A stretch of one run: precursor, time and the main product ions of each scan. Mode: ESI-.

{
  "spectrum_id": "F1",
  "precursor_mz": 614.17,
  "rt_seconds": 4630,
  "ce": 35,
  "MZ": [223.85, 283.01, 397.57, 412.09, 466.07, 480.64, 510.02, 511.23, 519.38, 540.83, 546.62, 567.00, 567.99, 570.57, 575.61, 578.62, 582.85, 586.23, 588.00, 596.01, 598.57, 613.92],
  "h": [16, 17, 25, 10, 32, 39, 17, 36, 37, 63, 17, 11, 54, 37, 56, 66, 25, 15, 12, 100, 60, 13]
}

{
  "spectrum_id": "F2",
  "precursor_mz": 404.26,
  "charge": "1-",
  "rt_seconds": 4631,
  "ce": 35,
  "MZ": [152.00, 230.55, 232.20, 339.26, 340.40, 342.77, 346.20, 358.16, 358.96, 360.47, 365.80, 368.23, 375.80, 384.13, 385.68, 386.30, 387.07, 388.28, 397.97, 400.22],
  "h": [6, 2, 2, 6, 59, 7, 5, 100, 18, 13, 22, 3, 16, 14, 13, 46, 14, 4, 7, 11]
}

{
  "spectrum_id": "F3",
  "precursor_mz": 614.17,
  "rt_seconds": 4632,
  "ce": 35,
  "MZ": [224.95, 377.43, 399.29, 417.07, 511.70, 517.10, 542.30, 568.10, 571.16, 576.40, 578.16, 579.96, 584.61, 589.31, 592.12, 595.60, 596.85],
  "h": [25, 13, 32, 41, 8, 19, 33, 100, 82, 39, 31, 43, 51, 31, 27, 67, 51]
}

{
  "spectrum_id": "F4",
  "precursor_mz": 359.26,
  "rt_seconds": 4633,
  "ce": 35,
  "MZ": [341.30, 343.29],
  "h": [100, 4]
}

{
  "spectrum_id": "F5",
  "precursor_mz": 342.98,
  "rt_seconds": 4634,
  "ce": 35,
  "MZ": [192.98, 197.11, 199.06, 201.23, 213.15, 225.26, 230.96, 241.14, 243.35, 244.93, 263.39, 275.05, 281.26, 283.61, 297.33, 299.14, 307.27, 314.39, 324.30, 325.52, 326.48, 327.30],
  "h": [98, 4, 2, 2, 3, 2, 5, 3, 3, 2, 6, 6, 7, 3, 4, 28, 5, 2, 47, 100, 4, 17]
}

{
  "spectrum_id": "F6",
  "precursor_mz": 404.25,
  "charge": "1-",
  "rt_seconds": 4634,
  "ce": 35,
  "MZ": [151.33, 162.78, 262.21, 281.35, 312.06, 314.10, 326.34, 330.04, 335.94, 340.34, 341.03, 341.94, 342.85, 356.63, 358.21, 358.99, 360.16, 361.06, 365.97, 368.07, 385.68, 386.79],
  "h": [7, 6, 3, 28, 5, 7, 16, 11, 4, 68, 9, 10, 5, 11, 100, 16, 61, 6, 8, 14, 33, 33]
}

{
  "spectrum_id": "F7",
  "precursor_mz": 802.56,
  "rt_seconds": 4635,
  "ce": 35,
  "MZ": [457.47, 575.18, 583.88, 703.61, 712.45, 742.58, 744.70, 747.17, 756.45, 760.02, 764.68, 784.08, 802.78],
  "h": [4, 5, 3, 4, 3, 100, 4, 3, 16, 9, 3, 5, 3]
}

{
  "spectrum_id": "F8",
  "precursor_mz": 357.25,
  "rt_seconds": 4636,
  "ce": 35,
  "MZ": [187.08, 199.11, 200.84, 227.26, 229.20, 231.28, 243.28, 257.27, 269.29, 271.15, 285.16, 297.43, 299.33, 311.18, 313.22, 315.03, 321.56, 323.30, 339.35, 341.32],
  "h": [4, 3, 3, 3, 2, 3, 4, 4, 4, 6, 12, 2, 9, 8, 3, 4, 3, 10, 100, 13]
}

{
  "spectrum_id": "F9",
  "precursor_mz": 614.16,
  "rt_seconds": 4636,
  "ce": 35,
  "MZ": [229.11, 261.99, 283.09, 346.10, 376.00, 485.54, 533.26, 544.77, 567.47, 568.36, 570.33, 572.36, 576.19, 579.36, 595.73, 596.35],
  "h": [9, 12, 13, 24, 8, 10, 4, 31, 74, 100, 63, 44, 15, 66, 23, 49]
}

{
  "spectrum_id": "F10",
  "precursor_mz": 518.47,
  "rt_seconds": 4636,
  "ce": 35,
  "MZ": [215.94, 252.29, 265.15, 292.00, 388.50, 391.76, 408.25, 432.48, 444.52, 446.27, 447.24, 455.27, 462.32, 472.22, 473.68, 475.29, 480.22, 482.19, 483.12, 500.03, 501.30],
  "h": [2, 2, 3, 2, 6, 3, 5, 2, 11, 31, 8, 10, 7, 17, 2, 6, 10, 100, 11, 4, 16]
}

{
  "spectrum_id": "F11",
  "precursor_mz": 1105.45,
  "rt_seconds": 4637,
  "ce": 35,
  "MZ": [759.58, 981.32, 1064.58, 1086.67, 1087.85, 1105.71],
  "h": [53, 20, 100, 33, 36, 13]
}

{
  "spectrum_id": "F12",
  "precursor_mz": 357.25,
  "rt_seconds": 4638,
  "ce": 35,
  "MZ": [171.01, 199.17, 201.03, 229.09, 241.22, 243.23, 257.25, 259.26, 269.25, 271.30, 273.34, 285.18, 297.30, 299.29, 310.85, 313.05, 321.09, 323.35, 339.29, 340.30, 341.42],
  "h": [4, 2, 2, 6, 3, 3, 7, 2, 2, 3, 3, 3, 3, 3, 3, 3, 2, 12, 100, 3, 14]
}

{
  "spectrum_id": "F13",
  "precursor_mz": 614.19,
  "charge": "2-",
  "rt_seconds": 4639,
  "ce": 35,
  "MZ": [190.25, 339.98, 343.09, 355.32, 389.04, 472.43, 502.52, 523.19, 533.20, 538.15, 554.57, 559.29, 567.40, 568.15, 568.78, 569.42, 575.98, 595.73, 596.48, 600.85, 601.94, 604.86],
  "h": [16, 24, 19, 33, 13, 21, 17, 23, 42, 33, 19, 16, 81, 88, 32, 77, 38, 63, 100, 65, 99, 16]
}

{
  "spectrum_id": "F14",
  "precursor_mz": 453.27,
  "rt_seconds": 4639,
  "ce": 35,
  "MZ": [407.36, 417.41, 435.27],
  "h": [100, 3, 6]
}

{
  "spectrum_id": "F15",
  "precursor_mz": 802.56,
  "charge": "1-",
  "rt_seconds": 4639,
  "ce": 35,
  "MZ": [458.20, 472.38, 563.95, 692.77, 741.38, 742.53, 743.19, 743.90, 748.79, 755.87, 756.63, 758.64, 760.55, 783.98, 784.87, 785.55, 788.14, 802.57],
  "h": [8, 7, 2, 3, 3, 100, 4, 5, 2, 4, 4, 2, 4, 8, 2, 2, 4, 2]
}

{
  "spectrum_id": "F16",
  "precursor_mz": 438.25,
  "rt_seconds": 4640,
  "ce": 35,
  "MZ": [241.06, 253.76, 255.40, 332.49, 370.14, 375.19, 376.08, 379.58, 392.10, 394.35, 403.25, 420.42, 421.15, 435.22],
  "h": [22, 27, 19, 7, 52, 14, 35, 10, 100, 40, 28, 97, 27, 4]
}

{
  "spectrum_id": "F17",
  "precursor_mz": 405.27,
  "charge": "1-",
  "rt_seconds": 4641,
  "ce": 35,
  "MZ": [341.26, 359.23, 387.35],
  "h": [24, 100, 7]
}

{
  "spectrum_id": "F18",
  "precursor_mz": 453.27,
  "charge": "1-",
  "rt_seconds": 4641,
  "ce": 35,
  "MZ": [200.84, 407.42, 409.27, 435.05],
  "h": [3, 100, 2, 7]
}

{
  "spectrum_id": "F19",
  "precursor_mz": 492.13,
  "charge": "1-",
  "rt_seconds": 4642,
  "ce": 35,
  "MZ": [300.28, 343.46, 395.56, 424.28, 445.46, 446.39, 448.06, 454.27, 455.42, 456.27, 473.49, 474.20, 475.57],
  "h": [2, 2, 3, 2, 15, 6, 7, 55, 23, 100, 2, 3, 2]
}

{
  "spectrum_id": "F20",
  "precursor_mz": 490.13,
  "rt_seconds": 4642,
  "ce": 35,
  "MZ": [425.71, 443.45, 444.27, 445.69, 453.17, 454.35, 472.12],
  "h": [3, 7, 7, 4, 3, 100, 2]
}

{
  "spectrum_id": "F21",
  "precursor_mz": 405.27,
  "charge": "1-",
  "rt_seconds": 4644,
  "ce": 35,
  "MZ": [341.36, 359.17, 387.39],
  "h": [20, 100, 18]
}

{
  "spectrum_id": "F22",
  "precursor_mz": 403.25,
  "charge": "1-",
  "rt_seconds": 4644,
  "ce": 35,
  "MZ": [289.10, 304.19, 321.36, 339.38, 341.49, 356.54, 357.28, 359.06, 360.10, 369.64, 383.32, 385.29, 397.32],
  "h": [3, 3, 2, 61, 12, 5, 100, 3, 3, 5, 3, 31, 5]
}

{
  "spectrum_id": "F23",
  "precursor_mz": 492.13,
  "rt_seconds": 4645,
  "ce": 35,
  "MZ": [407.09, 445.44, 446.15, 454.19, 455.31, 456.25, 464.10, 473.30, 473.98, 474.68],
  "h": [3, 13, 5, 61, 37, 100, 2, 7, 2, 5]
}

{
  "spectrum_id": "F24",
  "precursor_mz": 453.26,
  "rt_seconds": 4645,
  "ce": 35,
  "MZ": [407.41, 417.39, 435.14],
  "h": [100, 2, 4]
}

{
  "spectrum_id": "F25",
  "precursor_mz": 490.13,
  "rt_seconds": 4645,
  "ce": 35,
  "MZ": [443.34, 444.23, 454.31, 472.15],
  "h": [3, 3, 100, 6]
}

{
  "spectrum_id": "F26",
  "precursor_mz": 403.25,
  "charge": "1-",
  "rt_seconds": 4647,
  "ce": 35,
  "MZ": [185.13, 266.98, 275.09, 339.37, 343.48, 356.85, 357.46, 359.04, 367.32, 384.39, 385.40, 387.41],
  "h": [3, 4, 3, 100, 3, 42, 56, 7, 3, 14, 27, 13]
}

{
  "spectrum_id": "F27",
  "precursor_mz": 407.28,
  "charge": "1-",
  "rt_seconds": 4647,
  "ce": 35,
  "MZ": [293.08, 311.03, 329.38, 343.28, 361.22, 389.29],
  "h": [3, 7, 7, 30, 19, 100]
}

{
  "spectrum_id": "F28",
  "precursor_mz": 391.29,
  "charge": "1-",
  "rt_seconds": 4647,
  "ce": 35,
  "MZ": [305.21, 327.34, 337.29, 345.27, 347.09, 356.20, 359.47, 371.08, 373.17, 374.32, 376.13],
  "h": [8, 26, 3, 100, 3, 3, 2, 2, 40, 4, 2]
}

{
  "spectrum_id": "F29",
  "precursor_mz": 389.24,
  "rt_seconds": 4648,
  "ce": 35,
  "MZ": [191.11, 233.22, 272.91, 275.35, 289.32, 303.33, 321.07, 325.20, 327.07, 343.16, 353.23, 354.23, 355.14, 357.54, 371.30, 372.36, 373.29],
  "h": [3, 4, 3, 7, 7, 9, 3, 2, 6, 14, 2, 2, 2, 2, 100, 20, 8]
}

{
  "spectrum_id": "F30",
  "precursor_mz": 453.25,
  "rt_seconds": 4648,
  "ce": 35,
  "MZ": [201.12, 407.44, 435.14],
  "h": [3, 100, 7]
}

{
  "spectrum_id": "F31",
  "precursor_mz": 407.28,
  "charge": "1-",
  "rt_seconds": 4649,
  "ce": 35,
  "MZ": [311.01, 329.41, 343.36, 348.54, 361.32, 371.43, 389.32],
  "h": [11, 9, 17, 2, 19, 3, 100]
}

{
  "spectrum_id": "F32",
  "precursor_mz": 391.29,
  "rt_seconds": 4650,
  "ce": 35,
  "MZ": [229.20, 265.52, 299.33, 301.21, 305.22, 307.11, 326.79, 327.39, 331.40, 337.29, 345.24, 373.32, 375.36],
  "h": [2, 2, 5, 3, 3, 2, 5, 9, 3, 6, 100, 21, 5]
}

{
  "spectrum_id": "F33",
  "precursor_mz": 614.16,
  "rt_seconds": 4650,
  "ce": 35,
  "MZ": [265.98, 314.87, 352.39, 360.18, 379.23, 467.01, 485.45, 494.22, 498.19, 507.18, 542.19, 550.53, 554.04, 568.45, 570.38, 578.54, 587.53, 595.45, 596.68, 606.14, 611.81, 613.91],
  "h": [22, 8, 12, 14, 24, 15, 13, 22, 25, 24, 29, 56, 35, 6, 36, 11, 18, 68, 100, 56, 15, 12]
}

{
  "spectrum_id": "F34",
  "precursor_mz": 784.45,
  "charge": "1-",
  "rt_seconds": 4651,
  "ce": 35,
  "MZ": [251.12, 413.41, 425.45, 439.64, 454.28, 455.34, 520.53, 534.11, 701.15, 719.62, 728.98, 739.20, 748.59, 749.67],
  "h": [3, 3, 3, 7, 100, 26, 2, 9, 6, 2, 4, 5, 19, 14]
}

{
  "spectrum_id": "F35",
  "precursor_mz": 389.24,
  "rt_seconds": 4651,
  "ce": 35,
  "MZ": [172.92, 205.37, 233.35, 247.27, 253.35, 261.20, 263.17, 275.29, 289.27, 303.40, 320.99, 343.12, 345.02, 353.24, 355.38, 371.31, 372.42, 373.28, 374.52],
  "h": [3, 3, 4, 4, 3, 6, 2, 8, 20, 6, 2, 21, 3, 3, 3, 100, 12, 9, 3]
}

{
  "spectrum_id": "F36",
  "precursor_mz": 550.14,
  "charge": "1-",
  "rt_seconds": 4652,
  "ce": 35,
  "MZ": [203.95, 219.98, 221.85, 314.14, 378.54, 384.14, 454.24, 456.25, 462.37, 479.43, 489.70, 493.70, 497.08, 505.98, 507.39, 508.30, 509.02, 514.25, 516.23, 534.39],
  "h": [9, 3, 100, 2, 9, 4, 3, 90, 3, 5, 5, 2, 3, 18, 10, 3, 2, 18, 22, 36]
}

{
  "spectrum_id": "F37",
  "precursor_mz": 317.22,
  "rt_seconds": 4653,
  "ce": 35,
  "MZ": [270.90, 299.28, 301.34],
  "h": [2, 100, 2]
}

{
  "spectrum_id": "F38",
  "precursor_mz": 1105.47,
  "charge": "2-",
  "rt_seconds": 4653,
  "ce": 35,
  "MZ": [633.21, 850.97, 897.12, 947.80, 949.52, 958.22, 998.05, 1063.35, 1069.65, 1075.28, 1085.98, 1087.32, 1107.77, 1115.80],
  "h": [28, 12, 24, 46, 15, 12, 21, 23, 14, 17, 26, 39, 13, 100]
}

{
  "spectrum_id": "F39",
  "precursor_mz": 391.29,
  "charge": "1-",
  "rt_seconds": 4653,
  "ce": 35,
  "MZ": [238.01, 243.12, 254.52, 265.96, 288.85, 289.86, 302.31, 303.86, 307.58, 313.18, 320.47, 328.44, 338.47, 345.35, 346.27, 349.11, 350.07, 355.51, 364.49, 372.78, 374.22, 375.08],
  "h": [6, 19, 6, 5, 4, 5, 4, 3, 3, 5, 3, 24, 9, 22, 100, 23, 7, 7, 3, 5, 21, 3]
}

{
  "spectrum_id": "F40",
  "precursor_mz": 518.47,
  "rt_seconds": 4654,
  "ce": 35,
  "MZ": [245.94, 265.07, 430.30, 446.26, 447.34, 453.07, 455.73, 463.56, 464.28, 472.29, 473.94, 475.35, 480.47, 482.20, 483.27, 500.27, 500.88, 501.73],
  "h": [3, 2, 4, 14, 3, 2, 10, 3, 2, 17, 8, 5, 4, 100, 5, 2, 2, 12]
}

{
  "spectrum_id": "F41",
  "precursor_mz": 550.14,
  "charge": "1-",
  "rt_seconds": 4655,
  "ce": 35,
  "MZ": [167.03, 201.89, 219.89, 275.81, 335.03, 344.11, 380.30, 445.31, 454.38, 470.24, 481.97, 488.15, 504.19, 512.22, 513.69, 514.33, 517.40, 531.98, 546.14],
  "h": [2, 7, 83, 3, 3, 5, 2, 3, 100, 2, 2, 9, 9, 5, 5, 21, 2, 7, 4]
}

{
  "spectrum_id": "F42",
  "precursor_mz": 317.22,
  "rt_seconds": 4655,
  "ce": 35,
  "MZ": [299.28, 301.37],
  "h": [100, 2]
}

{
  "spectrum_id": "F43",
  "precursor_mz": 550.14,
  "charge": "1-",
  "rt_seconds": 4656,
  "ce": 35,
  "MZ": [203.96, 219.99, 221.82, 354.03, 397.86, 417.98, 439.29, 454.21, 455.80, 456.43, 490.04, 506.08, 507.55, 508.41, 509.19, 514.41, 516.16, 533.78, 534.87, 537.61, 543.30],
  "h": [15, 5, 100, 6, 6, 7, 5, 12, 42, 93, 2, 12, 15, 21, 4, 19, 23, 10, 7, 4, 8]
}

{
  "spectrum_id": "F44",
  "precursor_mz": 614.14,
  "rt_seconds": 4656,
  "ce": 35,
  "MZ": [338.53, 368.38, 375.16, 413.45, 446.13, 475.39, 479.03, 484.90, 522.31, 526.58, 528.12, 546.31, 550.09, 555.97, 567.60, 568.30, 572.24, 578.37, 595.24, 596.08, 596.84, 598.00],
  "h": [20, 16, 27, 15, 24, 14, 18, 19, 21, 17, 24, 33, 32, 16, 36, 26, 14, 78, 49, 100, 21, 33]
}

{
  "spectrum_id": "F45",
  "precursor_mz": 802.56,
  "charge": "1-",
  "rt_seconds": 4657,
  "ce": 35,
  "MZ": [445.35, 473.38, 514.12, 673.88, 715.50, 717.00, 719.66, 742.61, 743.67, 757.41, 759.78, 760.67, 764.14, 771.36, 786.38],
  "h": [13, 16, 3, 3, 2, 3, 2, 77, 100, 29, 15, 9, 13, 2, 5]
}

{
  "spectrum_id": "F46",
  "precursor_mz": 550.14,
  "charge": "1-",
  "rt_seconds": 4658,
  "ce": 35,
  "MZ": [201.80, 219.81, 323.18, 454.30, 504.38, 505.24, 506.46, 514.19, 531.92, 532.72, 549.74],
  "h": [5, 60, 4, 100, 2, 3, 4, 20, 10, 7, 3]
}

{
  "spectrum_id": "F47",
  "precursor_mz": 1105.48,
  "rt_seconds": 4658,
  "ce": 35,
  "MZ": [938.30, 1061.44, 1086.99, 1105.61],
  "h": [100, 18, 67, 50]
}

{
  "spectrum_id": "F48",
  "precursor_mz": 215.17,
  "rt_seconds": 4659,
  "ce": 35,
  "MZ": [82.65, 93.05, 109.19, 130.02, 135.05, 143.23, 144.96, 146.91, 153.26, 155.26, 156.97, 169.09, 171.12, 183.05, 186.98, 195.26, 197.11, 197.83, 199.29, 201.07],
  "h": [3, 10, 18, 9, 5, 18, 8, 7, 18, 21, 8, 66, 4, 7, 14, 15, 100, 5, 6, 30]
}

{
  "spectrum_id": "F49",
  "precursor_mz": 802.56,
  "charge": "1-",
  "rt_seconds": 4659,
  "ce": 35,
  "MZ": [255.35, 399.48, 471.61, 472.65, 473.55, 634.08, 716.09, 718.87, 738.76, 742.55, 743.41, 744.02, 757.30, 758.01, 760.28, 767.33, 775.42, 785.35, 785.96],
  "h": [3, 6, 6, 4, 2, 20, 2, 19, 18, 54, 100, 43, 42, 4, 10, 4, 12, 6, 5]
}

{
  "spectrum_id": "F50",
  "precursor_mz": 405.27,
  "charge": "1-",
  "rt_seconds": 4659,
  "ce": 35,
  "MZ": [191.86, 205.12, 270.97, 293.12, 306.35, 311.01, 342.37, 344.46, 359.21, 360.28, 362.31, 363.15, 369.94, 378.11, 388.22, 389.20],
  "h": [3, 2, 2, 6, 2, 36, 31, 3, 8, 100, 3, 9, 5, 3, 15, 10]
}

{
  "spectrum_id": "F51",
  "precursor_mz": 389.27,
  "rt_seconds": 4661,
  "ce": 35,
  "MZ": [199.04, 205.16, 219.02, 233.33, 247.25, 261.26, 275.29, 289.33, 297.28, 303.22, 320.92, 325.37, 329.46, 343.23, 345.17, 352.10, 353.26, 371.33, 372.35, 373.32],
  "h": [3, 4, 2, 5, 5, 11, 4, 7, 4, 5, 2, 5, 5, 18, 4, 2, 2, 100, 19, 14]
}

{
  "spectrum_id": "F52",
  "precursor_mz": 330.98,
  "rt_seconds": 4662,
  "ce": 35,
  "MZ": [234.91, 251.18, 285.13, 286.71, 312.57, 313.29, 315.29],
  "h": [5, 3, 13, 2, 10, 100, 2]
}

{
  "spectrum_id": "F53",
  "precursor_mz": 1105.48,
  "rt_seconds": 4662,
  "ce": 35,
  "MZ": [1001.26, 1006.98, 1055.21, 1061.45, 1086.18, 1092.16, 1097.25],
  "h": [14, 18, 67, 9, 100, 46, 41]
}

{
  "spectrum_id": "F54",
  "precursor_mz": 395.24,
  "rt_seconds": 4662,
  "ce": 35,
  "MZ": [245.39, 265.17, 289.44, 331.00, 348.96, 351.13, 353.39, 359.41, 361.13, 377.17, 377.92, 391.11],
  "h": [4, 3, 2, 100, 4, 4, 3, 2, 3, 10, 2, 5]
}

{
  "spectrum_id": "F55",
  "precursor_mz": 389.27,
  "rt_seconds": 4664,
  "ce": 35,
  "MZ": [129.02, 157.12, 185.14, 191.11, 219.11, 233.12, 247.10, 261.05, 271.38, 275.19, 289.30, 300.96, 303.33, 315.38, 316.92, 325.39, 329.45, 343.21, 353.15, 371.28, 372.38, 373.34],
  "h": [4, 3, 3, 6, 4, 5, 5, 5, 3, 9, 6, 3, 4, 4, 3, 5, 4, 16, 11, 100, 20, 12]
}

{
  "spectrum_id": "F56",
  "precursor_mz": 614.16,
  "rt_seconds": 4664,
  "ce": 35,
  "MZ": [304.39, 327.15, 341.14, 415.94, 462.89, 490.71, 503.35, 514.97, 523.71, 529.13, 540.19, 546.13, 550.71, 555.37, 567.14, 568.28, 569.59, 585.80, 591.78, 595.70, 597.02, 613.87],
  "h": [21, 22, 87, 22, 17, 18, 100, 46, 43, 25, 22, 18, 92, 16, 32, 45, 23, 16, 24, 62, 16, 22]
}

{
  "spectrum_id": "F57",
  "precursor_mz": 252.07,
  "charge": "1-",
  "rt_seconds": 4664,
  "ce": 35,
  "MZ": [84.07, 183.03, 185.02, 205.31, 208.11, 210.22, 223.49, 225.16, 233.60, 236.66, 252.20],
  "h": [15, 5, 5, 6, 10, 8, 6, 5, 5, 10, 100]
}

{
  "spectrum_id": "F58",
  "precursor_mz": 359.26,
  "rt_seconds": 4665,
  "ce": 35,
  "MZ": [293.03, 315.10, 341.28, 343.37],
  "h": [3, 3, 100, 7]
}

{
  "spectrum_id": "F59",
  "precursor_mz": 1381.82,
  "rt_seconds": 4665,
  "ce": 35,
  "MZ": [1270.77, 1339.35],
  "h": [100, 35]
}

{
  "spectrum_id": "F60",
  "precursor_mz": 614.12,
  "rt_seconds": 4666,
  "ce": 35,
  "MZ": [265.17, 281.04, 283.01, 380.63, 495.08, 511.22, 517.07, 518.05, 526.24, 545.04, 553.53, 567.75, 570.05, 576.50, 577.49, 578.24, 584.84, 592.19, 595.47, 597.08, 607.07, 613.78],
  "h": [16, 29, 48, 16, 32, 22, 46, 52, 74, 15, 26, 100, 26, 19, 77, 18, 96, 32, 49, 18, 49, 23]
}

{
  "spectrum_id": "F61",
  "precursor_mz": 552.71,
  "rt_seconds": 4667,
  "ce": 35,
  "MZ": [203.20, 203.89, 204.81, 220.06, 221.85, 271.33, 454.05, 455.75, 456.40, 484.18, 494.20, 495.52, 506.26, 507.24, 508.34, 513.90, 516.21, 517.13, 534.56, 536.04],
  "h": [4, 17, 3, 6, 100, 3, 3, 13, 55, 2, 3, 8, 9, 7, 3, 4, 18, 6, 13, 5]
}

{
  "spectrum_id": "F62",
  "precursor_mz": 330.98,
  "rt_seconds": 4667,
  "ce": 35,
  "MZ": [234.99, 268.22, 284.96, 294.44, 312.80, 313.42, 314.65, 315.34],
  "h": [6, 3, 13, 3, 11, 100, 4, 5]
}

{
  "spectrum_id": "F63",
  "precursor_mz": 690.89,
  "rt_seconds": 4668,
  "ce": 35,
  "MZ": [303.27, 351.20, 396.30, 463.78, 498.54, 504.13, 524.66, 540.04, 556.55, 577.29, 622.67, 644.82, 654.42, 655.39, 663.22, 670.73, 672.09, 673.03, 673.79, 674.89, 682.01, 691.07],
  "h": [24, 13, 24, 13, 27, 16, 8, 14, 23, 9, 65, 49, 7, 34, 11, 8, 50, 48, 20, 17, 24, 100]
}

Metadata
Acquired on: LTQ-FT (Thermo Fisher Scientific)
Sample: blank injection
Data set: LC-MS analysis of parsley
Repository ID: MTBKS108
